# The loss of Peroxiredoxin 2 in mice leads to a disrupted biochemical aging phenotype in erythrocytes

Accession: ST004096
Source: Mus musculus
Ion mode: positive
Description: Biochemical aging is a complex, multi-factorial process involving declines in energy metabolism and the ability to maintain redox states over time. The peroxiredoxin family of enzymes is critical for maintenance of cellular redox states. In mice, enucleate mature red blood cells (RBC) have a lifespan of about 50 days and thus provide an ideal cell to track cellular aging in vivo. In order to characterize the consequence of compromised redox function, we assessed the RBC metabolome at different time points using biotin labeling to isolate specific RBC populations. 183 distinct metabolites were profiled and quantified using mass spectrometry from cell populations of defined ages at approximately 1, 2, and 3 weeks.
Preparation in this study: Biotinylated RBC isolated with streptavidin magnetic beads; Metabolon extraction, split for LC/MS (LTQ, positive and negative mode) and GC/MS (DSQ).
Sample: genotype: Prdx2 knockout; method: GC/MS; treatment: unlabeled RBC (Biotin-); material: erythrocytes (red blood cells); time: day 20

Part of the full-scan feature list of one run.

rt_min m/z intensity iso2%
12.45 315.0 6.3e4 -
12.46 341.2 6.7e4 -
12.47 96.1 8.7e4 -
12.48 221.2 8.2e4 -
12.48 55.2 7.6e4 -
12.48 282.2 7.1e4 -
12.48 133.2 6.6e4 -
12.49 146.6 9.7e4 -
12.49 148.2 8.0e4 -
12.50 96.1 9.2e4 -
12.50 86.2 6.8e4 -
12.51 72.6 1.1e5 -
12.51 149.1 6.7e4 -
12.51 129.0 6.6e4 -
12.56 96.1 6.3e4 -
12.57 190.8 7.5e4 -
12.57 191.2 1.0e5 -
12.57 81.0 1.0e5 -
12.57 193.2 1.0e5 -
12.57 206.0 8.8e4 -
12.58 387.2 1.3e5 -
12.58 69.1 1.1e5 -
12.58 57.1 9.8e4 -
12.58 96.7 8.6e4 -
12.58 205.3 7.5e4 -
12.58 83.2 7.0e4 -
12.58 388.3 6.7e4 -
12.58 204.2 2.1e5 -
12.58 55.1 1.5e5 -
12.58 299.2 1.4e5 -
12.58 217.1 1.0e5 -
12.58 56.2 7.3e4 -
12.58 97.2 6.5e4 -
12.58 300.2 6.2e4 -
12.58 129.1 1.2e5 -
12.59 80.0 1.3e5 -
12.59 133.2 1.3e5 -
12.59 120.1 1.1e5 -
12.59 95.1 1.0e5 -
12.59 77.0 1.0e5 -
12.59 106.3 8.6e4 -
12.59 78.2 8.4e4 -
12.59 81.0 8.1e4 -
12.59 118.0 7.2e4 -
12.60 79.1 2.9e5 -
12.60 91.2 2.6e5 -
12.60 67.1 2.3e5 -
12.60 93.1 2.2e5 -
12.60 117.2 2.1e5 -
12.60 74.2 1.5e5 -
12.60 105.1 1.5e5 -
12.60 81.3 1.3e5 -
12.60 128.7 1.2e5 -
12.60 107.1 1.0e5 -
12.60 72.2 9.4e4 -
12.60 119.1 9.1e4 -
12.60 150.2 8.6e4 -
12.60 66.1 8.2e4 -
12.60 131.1 8.1e4 -
12.60 132.5 6.3e4 -
12.60 92.2 6.2e4 -
12.61 96.2 7.1e4 -
12.62 208.1 1.6e5 -
12.62 192.5 7.4e4 -
12.63 258.3 6.4e4 -
12.63 429.2 6.4e4 -
12.64 193.1 7.6e4 -
12.65 192.1 7.0e4 -
12.66 57.1 8.0e4 -
12.66 56.1 8.4e4 -
12.66 129.1 8.9e4 -
12.67 209.1 1.2e5 -
12.67 191.2 1.0e5 -
12.67 148.1 8.4e4 -
12.67 117.2 7.1e4 -
12.68 311.1 7.1e4 -
12.69 206.3 1.1e5 -
12.71 205.7 1.0e5 -
12.71 299.3 1.0e5 -
12.74 73.2 3.0e5 -
12.74 341.2 8.1e4 -
12.74 96.1 7.7e4 -
12.76 148.1 7.1e4 -
12.76 282.2 6.8e4 -
12.77 72.2 7.1e4 -
12.78 117.1 6.4e4 -
12.78 133.1 9.7e4 -
12.78 96.1 9.0e4 -
12.80 298.8 8.3e4 -
12.81 146.5 1.3e5 -
12.84 206.3 1.4e5 -
12.85 193.1 7.2e4 -
12.85 190.1 6.6e4 -
12.87 207.9 1.1e5 -
12.89 221.0 1.0e5 -
12.89 341.1 1.0e5 -
12.89 355.2 8.8e4 -
12.89 55.2 7.0e4 -
12.90 73.3 2.8e5 -
12.90 72.6 2.4e5 -
12.91 96.2 8.6e4 -
12.94 282.1 8.7e4 -
12.94 146.1 6.5e4 -
12.95 96.1 1.1e5 -
12.95 72.1 6.7e4 -
12.96 133.1 1.1e5 -
12.96 299.1 9.8e4 -
12.96 205.8 8.5e4 -
12.97 341.1 9.6e4 -
12.97 74.2 9.3e4 -
12.97 135.1 8.8e4 -
12.98 146.4 8.3e4 -
12.98 267.1 8.0e4 -
12.98 204.3 6.8e4 -
13.00 206.2 1.2e5 -
13.00 355.1 8.5e4 -
13.00 71.2 7.0e4 -
13.01 149.1 6.3e4 -
13.02 131.2 6.8e4 -
13.03 69.1 6.8e4 -
13.05 299.0 6.7e4 -
13.06 191.0 9.6e4 -
13.06 72.3 8.1e4 -
13.07 105.2 1.4e5 -
13.07 79.1 7.6e4 -
13.07 77.0 7.5e4 -
13.07 104.0 2.8e5 -
13.07 69.1 1.6e5 -
13.07 85.1 1.6e5 -
13.07 117.2 1.6e5 -
13.07 132.4 1.5e5 -
13.07 119.1 1.4e5 -
13.07 78.2 1.4e5 -
13.07 90.1 1.3e5 -
13.07 56.2 1.1e5 -
13.07 329.6 1.1e5 -
13.07 134.2 1.0e5 -
13.07 70.2 9.2e4 -
13.07 77.7 9.0e4 -
13.07 106.1 8.8e4 -
13.07 131.3 8.4e4 -
13.07 79.2 8.3e4 -
13.07 96.2 8.1e4 -
13.07 54.1 7.1e4 -
13.07 65.1 6.7e4 -
13.07 103.1 6.5e4 -
13.07 83.3 6.3e4 -
13.08 146.5 1.3e5 -
13.08 191.3 8.3e4 -
13.09 148.2 1.1e5 -
13.09 206.1 8.5e4 -
13.09 205.2 6.9e4 -
13.09 59.0 6.3e4 -
13.10 372.2 8.6e4 -
13.10 280.6 7.7e4 -
13.11 149.1 2.2e5 -
13.12 71.1 7.0e4 -
13.13 206.4 1.3e5 -
13.15 72.5 2.2e5 -
13.15 96.0 9.2e4 -
13.15 149.2 6.6e4 -
13.16 146.1 7.3e4 -
13.16 57.1 6.4e4 -
13.17 67.0 6.5e4 -
13.17 79.2 8.9e4 -
13.17 117.1 7.6e4 -
13.17 267.2 6.6e4 -
13.18 93.1 9.5e4 -
13.18 193.1 9.4e4 -
13.18 79.0 6.6e4 -
13.18 190.7 1.4e5 -
13.18 266.9 9.1e4 -
13.19 59.1 7.2e4 -
13.19 131.1 7.0e4 -
13.19 299.2 1.1e5 -
13.20 265.2 9.5e4 -
13.20 91.0 7.3e4 -
13.20 56.1 6.8e4 -
13.20 128.9 6.8e4 -
13.21 76.9 6.7e4 -
13.22 148.1 7.8e4 -
13.22 119.2 7.9e4 -
13.22 205.3 7.0e4 -
13.22 325.1 7.0e4 -
13.23 283.2 9.4e4 -
13.23 343.2 7.4e4 -
13.24 342.0 6.4e4 -
13.24 206.0 9.1e4 -
13.25 57.1 6.4e4 -
13.25 133.3 7.3e4 -
13.26 429.2 7.2e4 -
13.26 221.2 1.1e5 -
13.26 282.1 1.0e5 -
13.26 355.2 1.0e5 -
13.26 194.3 7.9e4 -
13.26 72.1 7.6e4 -
13.27 295.1 6.8e4 28
13.27 327.1 6.9e4 -
13.28 267.2 6.4e4 -
13.28 190.4 7.2e4 -
13.28 146.8 1.6e5 -
13.29 206.7 2.0e5 -
13.29 220.7 6.5e4 -
13.30 327.1 6.7e4 -
13.32 206.5 2.4e5 -
13.33 281.9 8.3e4 -
13.35 209.1 1.5e5 -
13.35 133.1 1.2e5 -
13.36 206.0 9.2e4 -
13.37 72.3 1.2e5 -
13.38 148.0 9.1e4 -
13.38 429.1 7.3e4 -
13.38 156.1 6.7e4 -
13.38 57.1 7.9e4 -
13.38 342.1 7.3e4 -
13.38 205.1 7.1e4 -
13.40 72.3 1.5e5 -
13.40 280.3 6.7e4 -
13.40 56.1 7.0e4 -
13.41 299.2 1.3e5 -
13.41 192.9 7.9e4 -
13.41 149.0 6.9e4 -
13.42 57.2 6.2e4 -
13.43 311.4 1.2e5 -
13.43 267.1 9.9e4 -
13.43 355.3 7.0e4 -
13.44 251.2 6.4e4 -
13.46 190.7 6.3e4 -
13.47 77.1 9.0e4 -
13.47 205.4 6.4e4 -
13.47 69.1 7.4e4 -
13.47 192.2 9.5e4 -
13.48 325.0 6.3e4 -
13.48 206.5 1.9e5 -
13.48 429.2 6.2e4 -
13.49 55.2 1.1e5 -
13.49 204.5 1.0e5 -
13.49 75.5 8.2e4 -
13.49 340.8 1.5e5 -
13.51 221.2 9.3e4 -
13.52 299.1 1.2e5 -
13.52 133.1 1.1e5 -
13.52 312.4 7.3e4 -
13.52 265.0 6.6e4 -
13.52 134.9 6.5e4 -
13.53 429.1 8.3e4 -
13.54 283.0 8.1e4 -
13.55 146.3 6.5e4 -
13.55 148.1 7.9e4 -
13.55 205.3 8.3e4 -
13.56 206.4 2.2e5 -
13.57 267.0 8.6e4 -
13.57 146.8 1.6e5 -
13.57 134.9 7.7e4 -
13.58 283.2 1.1e5 -
13.58 311.4 1.9e5 -
13.59 129.0 7.0e4 -
13.59 96.4 6.3e4 -
13.60 282.1 1.5e5 -
13.60 355.1 1.3e5 -
13.61 221.2 1.2e5 -
13.61 190.7 8.2e4 -
13.61 265.1 7.0e4 -
13.61 253.1 7.0e4 -
13.61 204.8 6.8e4 -
13.61 356.1 6.6e4 -
13.62 72.4 1.4e5 -
13.62 325.0 8.8e4 -
13.62 96.0 1.4e5 -
13.62 340.6 7.0e4 -
13.63 177.1 6.5e4 -
13.63 266.2 6.6e4 -
13.64 280.6 1.1e5 -
13.64 71.9 6.7e4 -
13.65 251.1 6.6e4 -
13.66 55.1 1.0e5 -
13.66 211.1 8.0e4 -
13.67 72.1 7.7e4 -
13.68 265.1 8.7e4 -
13.68 355.4 6.8e4 -
13.68 356.1 6.3e4 -
13.69 149.1 7.8e4 -
13.69 59.1 7.2e4 -
13.71 206.1 1.7e5 -
13.72 132.6 7.1e4 -
13.72 72.5 2.7e5 -
13.73 326.0 6.6e4 -
13.74 282.0 1.3e5 -
13.75 205.5 9.7e4 -
13.75 135.1 9.4e4 -
13.75 282.6 8.8e4 -
13.76 146.4 1.0e5 -
13.76 325.1 1.2e5 -
13.78 265.1 9.5e4 -
13.79 135.2 1.1e5 -
13.79 133.4 1.0e5 -
13.80 280.8 1.5e5 -
13.81 93.1 6.4e4 -
13.81 76.0 6.3e4 -
13.82 204.3 7.5e4 -
13.82 340.4 6.3e4 -
13.82 72.2 1.1e5 -
13.82 132.6 7.9e4 -
13.83 221.2 9.5e4 -
13.83 326.9 8.8e4 -
13.83 205.2 8.6e4 -
13.83 145.9 7.0e4 -
13.84 313.4 6.5e4 -
13.84 148.3 7.2e4 -
13.84 68.9 6.7e4 -
13.84 310.8 6.4e4 -
13.85 95.7 9.7e4 -
13.85 129.1 9.7e4 -
13.85 57.1 6.9e4 -
13.86 131.0 1.3e5 -
13.86 69.2 8.1e4 -
13.86 116.1 6.9e4 -
13.86 66.9 6.3e4 -
13.86 81.3 6.8e4 -
13.86 55.1 9.5e4 -
13.87 95.2 6.9e4 -
13.88 325.1 1.0e5 -
13.88 327.2 7.5e4 -
13.88 59.2 7.4e4 -
13.88 428.9 6.5e4 -
13.88 179.3 6.3e4 -
13.88 280.2 6.4e4 -
13.89 355.2 9.2e4 -
13.89 340.2 7.9e4 -
13.89 177.1 6.6e4 -
13.90 75.4 1.3e5 -
13.90 251.1 1.0e5 -
13.90 343.1 9.7e4 -
13.90 340.5 9.6e4 -
13.90 192.2 8.3e4 -
13.90 252.9 6.7e4 -
13.91 355.0 1.6e5 -
13.91 221.1 1.6e5 -
13.92 146.3 7.6e4 -
13.93 205.7 1.1e5 -
13.93 197.1 6.8e4 -
13.94 430.3 8.1e4 -
13.95 55.3 7.3e4 -
13.95 205.1 6.5e4 -
13.96 69.1 8.2e4 -
13.96 93.1 6.8e4 -
13.97 95.7 1.1e5 -
13.97 280.1 8.1e4 -
13.97 114.9 7.5e4 -
13.99 249.1 6.8e4 -
13.99 96.1 1.6e5 -
14.00 251.0 8.2e4 -
14.00 206.3 2.9e5 -
14.00 325.1 1.3e5 -
14.01 72.1 1.8e5 -
14.01 193.7 6.4e4 -
14.02 327.3 6.6e4 -
14.02 280.5 1.8e5 -
14.03 77.1 6.4e4 -
14.03 146.0 8.2e4 -
14.03 203.7 7.9e4 -
14.03 95.1 6.3e4 -
14.04 267.1 1.3e5 -
14.04 148.1 8.6e4 -
14.04 55.1 7.6e4 -
14.05 197.2 6.3e4 -
14.05 284.2 7.8e4 -
14.05 299.6 7.1e4 -
14.05 190.4 6.6e4 -
14.05 339.8 6.5e4 -
14.06 146.5 1.6e5 -
14.06 313.3 6.3e4 -
14.06 206.3 2.3e5 -
14.06 95.6 8.3e4 -
14.06 119.1 7.2e4 -
14.06 179.1 6.5e4 -
14.08 250.7 6.8e4 -
14.09 103.0 7.9e4 -
14.09 206.0 1.6e5 -
14.09 135.1 9.3e4 -
14.09 339.3 7.9e4 -
14.09 95.3 7.3e4 -
14.09 57.2 7.2e4 -
14.09 210.1 6.5e4 -
14.10 340.8 2.8e5 -
14.10 59.1 1.1e5 -
14.10 313.2 6.8e4 -
14.10 279.0 6.6e4 -
14.11 74.7 1.5e5 -
14.11 132.5 9.1e4 -
14.11 129.1 7.0e4 -
14.11 133.0 1.5e5 -
14.11 354.9 6.5e4 -
14.12 339.9 7.4e4 -
14.12 134.1 6.7e4 -
14.13 148.4 8.3e4 -
14.13 146.1 6.6e4 -
14.13 163.1 6.3e4 -
14.13 205.1 1.2e5 -
14.13 190.0 7.3e4 -
